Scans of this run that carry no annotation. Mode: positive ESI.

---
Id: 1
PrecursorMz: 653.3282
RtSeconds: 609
mz: [103.075, 104.078, 145.068, 147.100, 149.044, 150.046, 167.057, 177.109, 221.082, 222.084, 225.044, 226.045, 237.076, 239.094, 240.097, 299.060, 359.036, 363.196, 407.226, 597.233, 597.317, 627.305]
abundance: [100, 12, 26, 18, 44, 12, 25, 11, 20, 17, 28, 16, 27, 23, 17, 19, 11, 12, 15, 12, 13, 11]

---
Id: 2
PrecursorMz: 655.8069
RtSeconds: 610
mz: [103.020, 103.076, 147.044, 147.103, 149.045, 163.059, 167.056, 207.032, 221.084, 225.042, 239.095, 240.095, 301.161, 345.186, 363.199, 407.228, 599.219, 628.299, 641.257, 642.304, 653.484, 655.807]
abundance: [2, 7, 2, 3, 8, 2, 3, 2, 4, 3, 5, 2, 2, 3, 2, 2, 2, 2, 2, 2, 2, 100]

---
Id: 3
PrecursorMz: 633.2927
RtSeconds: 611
mz: [103.076, 149.045, 167.054, 207.035, 221.085, 225.045, 237.083, 239.094, 240.095, 246.125, 319.174, 320.174, 345.188, 359.023, 363.195, 413.312, 597.227, 598.233, 600.223, 613.279, 628.307, 633.291]
abundance: [7, 6, 3, 3, 7, 6, 3, 6, 3, 3, 3, 3, 4, 2, 3, 5, 3, 3, 3, 3, 3, 100]

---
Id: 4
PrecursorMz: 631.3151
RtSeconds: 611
mz: [103.076, 147.045, 147.065, 147.104, 149.045, 167.054, 221.084, 225.042, 239.094, 281.045, 299.057, 320.181, 345.191, 359.026, 413.317, 521.377, 553.276, 599.214]
abundance: [100, 22, 21, 26, 48, 32, 53, 42, 56, 18, 37, 17, 20, 22, 18, 17, 23, 22]

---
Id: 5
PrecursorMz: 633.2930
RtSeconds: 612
mz: [103.076, 121.063, 147.100, 149.046, 150.049, 167.057, 188.095, 221.083, 225.040, 239.096, 240.097, 299.060, 319.171, 345.184, 413.315, 522.373, 553.276, 633.291]
abundance: [14, 2, 3, 6, 2, 4, 2, 7, 6, 5, 3, 2, 3, 2, 2, 2, 2, 100]

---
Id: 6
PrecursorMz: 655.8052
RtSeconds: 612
mz: [103.076, 147.065, 147.105, 148.066, 149.045, 151.086, 221.082, 235.154, 238.082, 239.097, 240.097, 249.078, 345.187, 389.215, 597.235, 597.302, 598.302, 627.312, 641.344, 643.246, 644.235, 655.805]
abundance: [17, 4, 5, 3, 9, 5, 4, 3, 4, 5, 3, 4, 3, 3, 4, 3, 5, 4, 5, 3, 3, 100]

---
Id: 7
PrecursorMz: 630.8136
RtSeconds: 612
mz: [103.075, 104.082, 147.101, 149.046, 150.050, 167.057, 207.032, 221.086, 222.086, 225.043, 227.043, 237.079, 239.096, 240.097, 285.013, 299.062, 345.193, 359.025, 597.237, 598.243, 627.292, 627.451]
abundance: [100, 35, 25, 58, 22, 27, 35, 43, 37, 28, 20, 22, 57, 45, 27, 32, 23, 28, 21, 20, 26, 37]

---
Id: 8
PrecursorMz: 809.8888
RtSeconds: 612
mz: [103.075, 115.076, 146.074, 147.048, 147.103, 149.045, 163.063, 171.084, 177.112, 195.114, 207.089, 220.126, 237.079, 275.141, 311.098, 319.170, 355.069, 389.215, 553.281, 584.281, 808.386, 809.890]
abundance: [13, 3, 3, 4, 9, 3, 4, 4, 3, 6, 3, 3, 4, 5, 3, 3, 5, 4, 3, 5, 4, 100]

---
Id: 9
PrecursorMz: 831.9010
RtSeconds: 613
mz: [89.039, 103.075, 104.079, 129.071, 133.086, 145.066, 147.067, 147.101, 149.046, 163.060, 191.075, 207.085, 225.038, 297.040, 357.073, 359.026, 363.195, 407.217, 451.255, 807.260, 815.381, 831.899]
abundance: [5, 18, 13, 4, 6, 4, 7, 12, 7, 6, 7, 5, 5, 4, 4, 4, 5, 5, 5, 5, 6, 100]

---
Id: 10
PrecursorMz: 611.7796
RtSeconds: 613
mz: [103.075, 104.077, 123.093, 147.065, 147.098, 149.047, 167.054, 221.083, 225.043, 237.077, 238.084, 239.096, 275.149, 319.170, 609.360, 611.780]
abundance: [6, 4, 4, 5, 5, 8, 3, 3, 3, 3, 3, 7, 4, 4, 3, 100]

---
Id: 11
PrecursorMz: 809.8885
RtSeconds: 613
mz: [103.076, 147.102, 149.042, 151.025, 151.085, 181.074, 189.097, 207.090, 237.081, 239.099, 275.156, 282.055, 311.100, 363.200, 407.225, 495.281, 757.711, 806.725, 807.409, 807.732, 808.085, 809.889]
abundance: [14, 3, 3, 3, 4, 3, 3, 3, 3, 3, 4, 3, 3, 4, 3, 4, 3, 3, 3, 4, 3, 100]

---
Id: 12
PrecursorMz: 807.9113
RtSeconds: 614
mz: [89.041, 103.075, 133.069, 147.103, 151.085, 181.074, 207.090, 231.120, 249.080, 268.137, 281.054, 299.060, 311.101, 319.169, 363.201, 432.091, 433.238, 584.268, 687.282, 804.347, 805.355, 807.903]
abundance: [12, 100, 12, 23, 27, 13, 14, 12, 13, 14, 13, 18, 18, 17, 19, 15, 12, 11, 13, 22, 42, 17]

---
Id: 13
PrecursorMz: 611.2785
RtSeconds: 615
mz: [103.075, 123.083, 145.075, 149.047, 150.046, 167.060, 221.087, 222.085, 225.040, 237.089, 239.094, 240.095, 319.167, 339.121, 569.241, 583.267, 584.280, 593.477, 597.236, 611.278]
abundance: [10, 5, 3, 6, 3, 4, 4, 5, 5, 3, 9, 3, 6, 3, 3, 3, 3, 3, 4, 100]

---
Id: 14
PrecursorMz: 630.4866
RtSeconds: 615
mz: [90.070, 103.075, 149.046, 192.140, 207.032, 219.175, 239.097, 240.084, 299.066, 311.101, 314.243, 355.064, 407.224, 412.323, 477.352, 532.413, 533.415, 597.307, 627.244, 627.448, 628.449, 630.485]
abundance: [6, 17, 18, 15, 7, 50, 7, 6, 8, 6, 6, 6, 5, 6, 5, 15, 17, 6, 6, 9, 16, 100]

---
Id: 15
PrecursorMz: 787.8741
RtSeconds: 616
mz: [87.047, 103.076, 123.097, 147.058, 171.087, 191.124, 207.087, 209.134, 225.040, 237.079, 251.115, 255.092, 281.107, 299.067, 319.172, 355.066, 363.199, 407.213, 451.248, 477.178, 627.314, 787.876]
abundance: [3, 12, 3, 3, 3, 3, 5, 3, 3, 3, 4, 3, 3, 3, 3, 3, 3, 3, 4, 3, 3, 100]

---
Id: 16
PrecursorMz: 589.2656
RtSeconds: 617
mz: [103.076, 109.104, 147.064, 148.071, 149.043, 188.097, 221.084, 225.044, 237.077, 239.099, 275.151, 319.172, 328.143, 455.330, 523.208, 589.265]
abundance: [20, 5, 4, 4, 10, 4, 4, 6, 5, 4, 4, 9, 4, 4, 5, 100]

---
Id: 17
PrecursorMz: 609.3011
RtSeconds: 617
mz: [103.076, 147.067, 147.100, 149.045, 165.061, 167.054, 189.101, 221.082, 225.044, 226.043, 237.078, 239.095, 319.173, 359.030, 363.194, 389.210, 428.328, 479.217, 583.273, 599.214, 599.685, 603.356]
abundance: [100, 57, 61, 100, 44, 41, 38, 49, 63, 41, 41, 100, 73, 75, 48, 50, 35, 54, 45, 41, 36, 45]

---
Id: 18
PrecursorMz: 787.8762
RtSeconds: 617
mz: [103.076, 103.100, 145.072, 147.101, 177.117, 207.084, 226.047, 231.129, 232.129, 281.051, 297.047, 319.173, 345.190, 356.067, 363.209, 371.074, 451.256, 553.281, 715.352, 729.325, 759.303, 787.877]
abundance: [18, 4, 3, 10, 4, 4, 4, 4, 4, 4, 5, 6, 5, 4, 4, 4, 4, 3, 4, 3, 4, 100]

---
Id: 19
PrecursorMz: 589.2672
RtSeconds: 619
mz: [103.073, 104.089, 122.074, 147.066, 149.047, 231.121, 237.087, 312.098, 411.304, 523.237, 568.157, 568.250, 583.265, 585.282, 587.409, 589.266]
abundance: [12, 5, 5, 8, 10, 7, 6, 6, 6, 5, 5, 7, 8, 7, 18, 100]

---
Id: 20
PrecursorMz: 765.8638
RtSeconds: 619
mz: [103.076, 104.077, 144.077, 147.045, 147.104, 181.068, 212.866, 225.044, 232.120, 237.080, 271.160, 300.067, 311.102, 337.198, 343.024, 373.072, 451.273, 479.257, 723.343, 760.308, 763.368, 765.864]
abundance: [21, 4, 4, 5, 10, 3, 4, 4, 3, 5, 4, 4, 5, 3, 4, 4, 4, 4, 5, 4, 5, 100]

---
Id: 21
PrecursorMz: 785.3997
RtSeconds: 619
mz: [103.075, 133.066, 147.049, 147.103, 151.086, 207.035, 209.135, 221.085, 221.127, 237.079, 239.076, 275.147, 299.059, 303.061, 311.092, 319.171, 328.140, 363.197, 583.270, 715.360, 773.102, 783.457]
abundance: [100, 26, 24, 61, 28, 30, 25, 33, 35, 48, 29, 44, 28, 27, 34, 48, 24, 43, 25, 33, 27, 27]

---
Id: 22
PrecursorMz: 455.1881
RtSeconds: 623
mz: [109.106, 175.015, 186.112, 195.075, 201.049, 210.186, 231.085, 233.069, 233.096, 240.084, 275.166, 284.109, 305.138, 313.216, 327.237, 386.157, 449.245, 452.251, 453.248, 453.327, 453.365, 455.189]
abundance: [3, 3, 3, 3, 2, 2, 2, 2, 3, 2, 3, 2, 2, 2, 3, 2, 4, 4, 2, 2, 2, 100]

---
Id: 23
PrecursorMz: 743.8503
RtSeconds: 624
mz: [103.076, 117.093, 133.056, 147.103, 166.097, 231.121, 237.079, 239.101, 239.154, 275.148, 285.888, 372.125, 377.205, 391.410, 583.286, 628.313, 682.377, 687.290, 713.483, 723.349, 728.341, 743.849]
abundance: [15, 7, 6, 8, 6, 12, 7, 6, 6, 12, 5, 6, 6, 5, 6, 6, 5, 5, 6, 5, 5, 100]

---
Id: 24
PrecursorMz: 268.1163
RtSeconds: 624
mz: [87.045, 87.068, 88.078, 94.065, 98.985, 101.060, 102.063, 106.050, 122.107, 126.091, 134.065, 167.087, 172.097, 184.118, 186.114, 187.117, 196.063, 200.112, 223.133, 225.122, 225.153, 266.188]
abundance: [60, 11, 11, 9, 19, 100, 9, 8, 8, 8, 7, 8, 34, 8, 38, 7, 14, 8, 7, 7, 7, 9]

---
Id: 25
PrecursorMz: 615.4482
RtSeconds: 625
mz: [106.992, 109.106, 119.072, 147.938, 149.072, 177.114, 195.175, 199.131, 371.147, 379.254, 388.298, 413.323, 414.099, 416.330, 454.235, 576.691, 610.410, 612.067, 613.335, 613.430, 613.548, 615.450]
abundance: [2, 2, 2, 2, 2, 2, 2, 2, 2, 2, 2, 2, 3, 2, 2, 2, 3, 2, 2, 3, 2, 100]

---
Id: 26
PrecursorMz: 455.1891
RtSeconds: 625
mz: [108.054, 155.007, 172.101, 174.146, 184.131, 187.034, 190.079, 199.196, 235.101, 235.168, 266.145, 271.118, 295.187, 304.270, 369.292, 382.235, 399.313, 415.059, 425.394, 452.249, 453.394, 455.188]
abundance: [3, 3, 3, 2, 2, 4, 3, 3, 2, 2, 2, 2, 3, 4, 2, 4, 3, 3, 2, 4, 3, 100]

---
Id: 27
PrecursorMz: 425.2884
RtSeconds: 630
mz: [107.062, 110.105, 112.959, 162.066, 166.095, 170.098, 172.097, 188.083, 210.189, 215.103, 230.065, 231.110, 254.103, 291.160, 299.184, 300.089, 318.219, 321.173, 391.277, 401.836, 423.201, 425.289]
abundance: [10, 11, 9, 8, 7, 10, 13, 9, 14, 11, 7, 8, 10, 8, 9, 9, 11, 7, 8, 7, 16, 100]

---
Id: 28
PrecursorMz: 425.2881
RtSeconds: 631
mz: [109.102, 137.100, 142.939, 143.958, 158.094, 165.094, 169.041, 172.100, 173.099, 179.140, 186.152, 224.070, 252.120, 254.101, 255.096, 258.147, 282.153, 327.119, 393.775, 423.280, 423.343, 425.288]
abundance: [10, 8, 8, 8, 10, 9, 11, 11, 8, 9, 11, 8, 11, 11, 8, 11, 9, 8, 12, 16, 16, 100]

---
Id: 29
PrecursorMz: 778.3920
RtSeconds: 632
mz: [103.076, 104.081, 147.049, 147.102, 149.043, 151.087, 173.098, 191.129, 195.113, 210.114, 222.086, 225.045, 239.103, 249.082, 254.128, 407.220, 433.245, 451.254, 477.267, 539.309, 747.342, 778.383]
abundance: [100, 14, 17, 42, 17, 22, 31, 24, 19, 13, 18, 16, 17, 15, 18, 22, 26, 20, 19, 14, 15, 19]

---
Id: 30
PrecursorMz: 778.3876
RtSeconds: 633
mz: [103.076, 147.053, 147.103, 151.088, 159.105, 173.099, 191.127, 195.114, 221.086, 225.044, 239.096, 299.064, 312.173, 355.073, 407.231, 430.090, 496.292, 583.332, 663.303, 686.366, 700.413, 778.383]
abundance: [60, 80, 71, 38, 34, 56, 35, 41, 26, 24, 27, 44, 24, 27, 29, 24, 24, 28, 28, 29, 25, 100]

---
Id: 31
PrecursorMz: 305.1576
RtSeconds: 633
mz: [91.054, 114.958, 117.981, 119.087, 130.085, 133.971, 147.011, 161.098, 172.096, 203.178, 206.970, 223.871, 226.105, 227.086, 228.115, 247.116, 250.125, 266.172, 287.113, 303.138, 303.175, 305.156]
abundance: [9, 5, 7, 9, 6, 5, 6, 6, 7, 8, 6, 8, 6, 9, 7, 7, 6, 6, 6, 11, 11, 100]

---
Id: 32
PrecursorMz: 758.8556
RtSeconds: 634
mz: [103.076, 147.103, 151.085, 167.054, 173.092, 191.133, 207.087, 221.084, 225.047, 231.119, 235.101, 237.079, 239.092, 281.051, 303.165, 334.179, 363.204, 407.221, 701.337, 716.280, 745.345, 758.857]
abundance: [24, 7, 14, 5, 6, 8, 5, 11, 8, 6, 7, 7, 6, 5, 5, 5, 5, 6, 6, 5, 5, 100]

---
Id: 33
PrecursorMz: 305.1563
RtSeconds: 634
mz: [91.056, 101.065, 130.087, 136.124, 150.074, 160.994, 171.118, 187.005, 196.071, 200.114, 223.205, 224.106, 225.131, 227.140, 230.134, 237.114, 245.104, 251.920, 266.146, 303.142, 303.178, 305.157]
abundance: [7, 7, 6, 10, 9, 6, 6, 8, 6, 6, 7, 6, 7, 6, 6, 6, 7, 6, 6, 7, 10, 100]

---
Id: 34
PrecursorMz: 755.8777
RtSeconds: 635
mz: [103.076, 104.077, 133.072, 147.105, 149.046, 151.089, 195.108, 221.085, 225.042, 239.095, 240.090, 249.083, 299.058, 301.162, 323.099, 331.179, 363.207, 389.210, 430.090, 687.273, 745.331, 753.354]
abundance: [100, 26, 30, 30, 32, 24, 32, 18, 18, 23, 22, 24, 31, 15, 22, 17, 16, 22, 21, 17, 17, 20]

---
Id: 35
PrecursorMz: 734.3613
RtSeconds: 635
mz: [71.040, 77.006, 89.062, 103.075, 129.071, 133.084, 147.048, 147.103, 191.075, 207.035, 222.094, 225.042, 227.038, 239.094, 240.100, 249.079, 283.051, 341.032, 355.070, 361.022, 701.329, 715.374]
abundance: [17, 32, 20, 100, 26, 19, 25, 27, 38, 18, 18, 44, 21, 26, 23, 19, 17, 16, 27, 21, 20, 21]

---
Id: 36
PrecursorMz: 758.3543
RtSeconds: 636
mz: [89.060, 103.075, 104.079, 133.088, 147.102, 149.042, 151.083, 191.127, 221.083, 225.042, 227.027, 237.082, 239.092, 247.131, 276.165, 299.057, 433.243, 451.249, 599.217, 666.972, 755.877, 758.355]
abundance: [5, 18, 4, 5, 7, 5, 6, 4, 4, 5, 5, 4, 5, 4, 4, 4, 4, 4, 4, 4, 5, 100]

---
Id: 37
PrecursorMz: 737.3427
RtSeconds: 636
mz: [103.077, 147.102, 150.038, 151.085, 173.103, 200.063, 210.111, 225.041, 235.155, 241.094, 251.111, 275.146, 299.060, 345.194, 433.243, 451.242, 673.240, 733.704, 734.355, 735.357, 735.830, 737.341]
abundance: [12, 6, 3, 5, 3, 3, 3, 6, 4, 3, 4, 3, 10, 5, 4, 4, 4, 4, 3, 3, 3, 100]

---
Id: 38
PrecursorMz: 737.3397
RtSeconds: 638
mz: [103.076, 105.035, 129.084, 147.102, 149.042, 150.051, 151.087, 188.091, 217.131, 220.888, 221.082, 223.062, 239.096, 276.154, 417.037, 677.446, 733.371, 733.698, 734.358, 735.363, 735.828, 737.341]
abundance: [14, 4, 3, 11, 4, 5, 5, 6, 5, 4, 8, 3, 4, 4, 3, 4, 4, 6, 5, 5, 4, 100]

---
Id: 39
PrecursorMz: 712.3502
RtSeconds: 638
mz: [103.075, 147.046, 147.067, 147.102, 149.045, 151.088, 167.057, 207.031, 221.085, 225.042, 229.001, 237.079, 239.096, 255.085, 290.149, 301.157, 313.103, 342.022, 345.187, 357.077, 359.033, 451.254]
abundance: [100, 30, 20, 53, 46, 28, 32, 25, 51, 34, 21, 43, 40, 25, 19, 32, 24, 29, 34, 23, 32, 21]

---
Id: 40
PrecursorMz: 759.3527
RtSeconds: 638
mz: [103.077, 147.044, 147.065, 147.099, 149.046, 151.082, 173.099, 239.087, 239.106, 254.127, 281.055, 324.090, 334.185, 407.230, 480.729, 532.019, 660.160, 705.218, 705.662, 741.166, 751.338, 759.354]
abundance: [15, 9, 10, 14, 13, 15, 15, 15, 7, 6, 7, 7, 7, 8, 9, 6, 7, 7, 7, 6, 7, 100]

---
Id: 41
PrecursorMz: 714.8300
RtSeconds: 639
mz: [103.076, 147.043, 147.066, 147.101, 149.044, 151.085, 173.095, 221.084, 222.082, 223.085, 225.042, 226.047, 231.126, 239.094, 299.072, 407.219, 509.292, 616.133, 659.286, 671.314, 712.360, 714.828]
abundance: [10, 3, 3, 3, 4, 4, 4, 7, 4, 3, 11, 4, 3, 9, 4, 3, 3, 3, 3, 3, 3, 100]

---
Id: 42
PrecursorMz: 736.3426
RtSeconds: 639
mz: [103.075, 118.085, 147.064, 147.107, 149.044, 151.085, 168.059, 192.136, 221.084, 225.041, 235.154, 239.096, 281.107, 299.063, 301.144, 319.170, 433.243, 539.302, 641.335, 715.341, 733.693, 736.340]
abundance: [20, 6, 7, 16, 14, 8, 6, 5, 11, 7, 6, 11, 5, 5, 5, 5, 5, 5, 5, 7, 6, 100]

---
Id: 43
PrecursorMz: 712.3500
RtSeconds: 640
mz: [103.075, 104.079, 147.101, 149.045, 167.056, 173.102, 177.109, 221.086, 222.080, 222.087, 223.059, 225.041, 239.095, 243.120, 251.053, 275.148, 309.274, 345.190, 363.197, 407.220, 433.251, 479.274]
abundance: [100, 21, 41, 28, 24, 35, 21, 46, 20, 20, 23, 37, 37, 21, 20, 21, 18, 22, 25, 30, 20, 18]

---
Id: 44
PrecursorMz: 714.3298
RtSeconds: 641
mz: [103.075, 104.083, 147.064, 147.103, 149.045, 167.056, 221.085, 222.086, 225.044, 239.095, 241.092, 281.049, 319.171, 355.072, 363.195, 389.215, 407.217, 430.094, 435.238, 599.226, 687.255, 714.327]
abundance: [20, 5, 7, 6, 4, 5, 10, 6, 5, 9, 4, 4, 6, 4, 6, 6, 5, 4, 4, 4, 4, 100]

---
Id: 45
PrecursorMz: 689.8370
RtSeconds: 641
mz: [103.076, 149.045, 190.117, 206.021, 207.033, 210.112, 221.085, 225.043, 227.040, 237.081, 239.095, 275.150, 281.055, 287.146, 299.060, 313.091, 319.172, 355.067, 356.065, 359.027, 363.202, 685.787]
abundance: [100, 62, 26, 26, 28, 41, 43, 83, 26, 56, 80, 27, 32, 37, 36, 30, 33, 30, 29, 29, 80, 35]

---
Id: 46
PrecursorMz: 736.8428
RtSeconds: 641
mz: [103.076, 147.066, 150.042, 168.060, 173.099, 195.111, 221.081, 225.043, 275.141, 296.106, 325.215, 431.026, 451.250, 495.265, 660.170, 685.891, 689.186, 691.181, 706.216, 733.370, 734.012, 736.838]
abundance: [16, 9, 12, 8, 9, 8, 12, 12, 11, 9, 9, 9, 13, 11, 13, 10, 8, 10, 8, 9, 15, 100]

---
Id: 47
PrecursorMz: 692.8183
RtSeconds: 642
mz: [103.076, 121.083, 133.089, 147.101, 149.044, 151.086, 167.057, 173.095, 209.025, 221.088, 225.042, 239.094, 240.094, 299.058, 301.162, 319.173, 363.200, 598.234, 672.321, 689.997, 690.659, 692.815]
abundance: [14, 3, 3, 9, 5, 3, 5, 3, 3, 4, 7, 8, 3, 3, 4, 4, 4, 3, 4, 4, 4, 100]

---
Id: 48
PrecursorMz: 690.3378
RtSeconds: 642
mz: [103.076, 104.082, 147.043, 147.067, 147.100, 149.046, 151.026, 168.057, 189.092, 191.127, 207.032, 221.083, 225.043, 226.046, 239.090, 283.042, 311.096, 345.186, 415.046, 554.286, 658.301, 671.252]
abundance: [91, 53, 34, 46, 100, 59, 31, 26, 26, 31, 27, 45, 62, 27, 50, 30, 28, 30, 26, 29, 31, 30]

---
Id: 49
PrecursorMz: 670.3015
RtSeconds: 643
mz: [77.007, 103.074, 144.082, 147.066, 149.046, 167.055, 191.077, 210.111, 221.085, 225.040, 239.093, 251.113, 301.158, 363.199, 364.200, 389.214, 437.331, 523.218, 555.214, 667.391, 668.395, 670.300]
abundance: [4, 14, 3, 4, 5, 4, 3, 4, 3, 6, 5, 5, 4, 4, 4, 4, 4, 5, 3, 4, 4, 100]

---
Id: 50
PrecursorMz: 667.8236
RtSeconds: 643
mz: [65.039, 103.075, 145.062, 147.067, 147.103, 149.018, 149.045, 167.055, 199.100, 221.086, 225.042, 237.087, 239.095, 299.061, 301.176, 305.148, 311.094, 319.169, 418.167, 627.284, 658.307]
abundance: [30, 100, 38, 50, 32, 29, 79, 44, 31, 75, 54, 79, 33, 52, 32, 36, 30, 33, 39, 29, 34]

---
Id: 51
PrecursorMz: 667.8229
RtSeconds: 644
mz: [103.076, 147.073, 147.105, 149.045, 150.043, 151.088, 188.100, 208.032, 221.085, 223.078, 225.041, 238.085, 239.096, 275.152, 319.172, 342.995, 403.654, 628.250]
abundance: [100, 31, 28, 38, 47, 27, 29, 30, 43, 44, 58, 25, 42, 40, 26, 26, 26, 25]

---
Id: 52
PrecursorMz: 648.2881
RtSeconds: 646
mz: [103.074, 147.103, 149.044, 167.056, 172.097, 202.113, 208.086, 225.044, 227.059, 240.094, 301.137, 345.184, 363.202, 364.207, 407.225, 508.749, 526.202, 600.401, 644.480, 645.414, 646.233, 648.289]
abundance: [9, 7, 8, 5, 5, 5, 4, 8, 5, 6, 4, 7, 4, 6, 6, 6, 5, 4, 6, 5, 4, 100]

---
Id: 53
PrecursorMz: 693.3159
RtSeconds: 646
mz: [103.073, 147.104, 149.042, 166.086, 167.056, 225.038, 227.206, 237.086, 239.093, 240.103, 241.092, 283.262, 292.953, 305.148, 356.191, 380.249, 392.209, 400.278, 530.328, 584.365, 691.340, 693.317]
abundance: [16, 24, 14, 17, 15, 22, 16, 18, 20, 18, 15, 15, 19, 16, 18, 18, 14, 22, 14, 18, 20, 100]

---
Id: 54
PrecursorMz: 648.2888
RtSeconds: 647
mz: [103.077, 115.075, 148.989, 167.060, 200.108, 207.033, 209.112, 211.089, 221.087, 225.044, 261.122, 283.135, 299.057, 319.177, 342.012, 363.194, 401.979, 583.287, 597.234, 601.234, 627.339, 648.290]
abundance: [7, 7, 4, 4, 4, 9, 4, 4, 10, 8, 4, 5, 4, 5, 4, 5, 4, 4, 4, 4, 4, 100]

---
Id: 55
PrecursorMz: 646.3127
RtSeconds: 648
mz: [103.077, 147.044, 147.065, 147.101, 149.047, 151.088, 191.094, 221.085, 221.234, 226.038, 235.101, 238.076, 267.005, 302.158, 312.109, 312.154, 357.071, 365.169, 455.155, 542.262, 643.452, 644.253]
abundance: [58, 33, 35, 51, 35, 40, 44, 100, 34, 34, 32, 32, 40, 32, 35, 37, 41, 32, 32, 37, 52, 35]

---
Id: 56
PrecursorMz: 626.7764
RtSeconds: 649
mz: [208.035, 225.044, 226.041, 237.084, 246.019, 275.144, 332.030, 333.949, 353.976, 406.195, 476.992, 478.994, 509.288, 540.008, 553.225, 613.268, 623.026, 623.374, 624.034, 624.376, 625.051, 626.775]
abundance: [7, 14, 7, 7, 11, 12, 7, 7, 7, 7, 9, 7, 8, 9, 10, 8, 7, 14, 36, 17, 15, 100]

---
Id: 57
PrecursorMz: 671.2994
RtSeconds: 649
mz: [103.072, 124.083, 207.035, 237.071, 239.097, 284.129, 311.294, 359.029, 361.108, 362.042, 383.061, 444.214, 528.380, 553.281, 639.930, 641.314, 654.299, 657.292, 668.335, 668.847, 669.529, 671.294]
abundance: [15, 11, 11, 13, 13, 12, 11, 21, 10, 14, 9, 11, 11, 13, 12, 11, 10, 11, 10, 14, 28, 100]

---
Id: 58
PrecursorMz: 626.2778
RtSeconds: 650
mz: [115.120, 117.097, 149.044, 248.993, 264.927, 268.939, 296.887, 299.059, 375.962, 392.193, 457.010, 478.992, 540.013, 541.008, 558.019, 559.017, 567.238, 623.034, 623.379, 624.031, 624.378, 626.273]
abundance: [13, 10, 14, 13, 10, 10, 15, 12, 11, 10, 11, 18, 14, 24, 11, 13, 12, 83, 23, 66, 15, 100]

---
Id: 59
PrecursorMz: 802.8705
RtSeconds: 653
mz: [103.077, 104.083, 132.987, 147.105, 151.083, 159.100, 164.096, 179.054, 198.108, 209.017, 221.086, 237.075, 238.089, 254.127, 283.108, 301.070, 451.252, 641.324, 748.404, 765.327, 799.246, 802.871]
abundance: [8, 12, 12, 10, 9, 10, 8, 7, 9, 7, 7, 8, 16, 8, 8, 7, 12, 12, 10, 8, 9, 100]

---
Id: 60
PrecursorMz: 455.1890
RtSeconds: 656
mz: [117.089, 124.088, 127.073, 133.081, 147.073, 149.093, 151.110, 172.134, 202.110, 216.118, 253.076, 285.088, 323.124, 336.932, 368.181, 369.112, 373.184, 452.252, 452.436, 453.220, 453.384, 455.188]
abundance: [4, 5, 5, 4, 3, 3, 4, 4, 3, 5, 5, 3, 4, 3, 4, 4, 5, 4, 4, 7, 4, 100]

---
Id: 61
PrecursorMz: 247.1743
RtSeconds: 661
mz: [107.063, 124.091, 125.093, 148.091, 149.094, 165.118, 189.120]
abundance: [11, 100, 9, 21, 3, 6, 2]

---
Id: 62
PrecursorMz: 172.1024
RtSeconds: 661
mz: [87.047, 88.051, 89.047, 112.080, 113.084, 117.061, 126.073, 127.067, 128.066, 130.092, 132.058, 132.072, 142.060, 144.112, 146.090, 148.087, 155.077, 157.092, 158.069, 159.986, 160.101, 170.095]
abundance: [100, 25, 7, 42, 10, 9, 8, 11, 14, 10, 9, 11, 13, 10, 8, 8, 9, 10, 10, 8, 8, 10]

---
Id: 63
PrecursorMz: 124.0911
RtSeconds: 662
mz: [73.091, 82.057, 83.063, 84.065, 95.065, 104.058, 106.069, 107.064, 108.068, 109.081, 110.068, 110.085, 121.081, 122.090, 124.091]
abundance: [5, 7, 27, 6, 7, 4, 10, 34, 13, 3, 4, 4, 4, 5, 100]

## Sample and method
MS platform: maXis
Study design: Background analysis of catchall buccal swabs, run without human sample material, to characterise chemical background from the swab itself. Swab extracts and zero-volume injections were analysed by positive-mode LC-MS/MS.
Method: C18 reversed phase, positive mode, LC-MS/MS, maXis Impact
Run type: blank
Study: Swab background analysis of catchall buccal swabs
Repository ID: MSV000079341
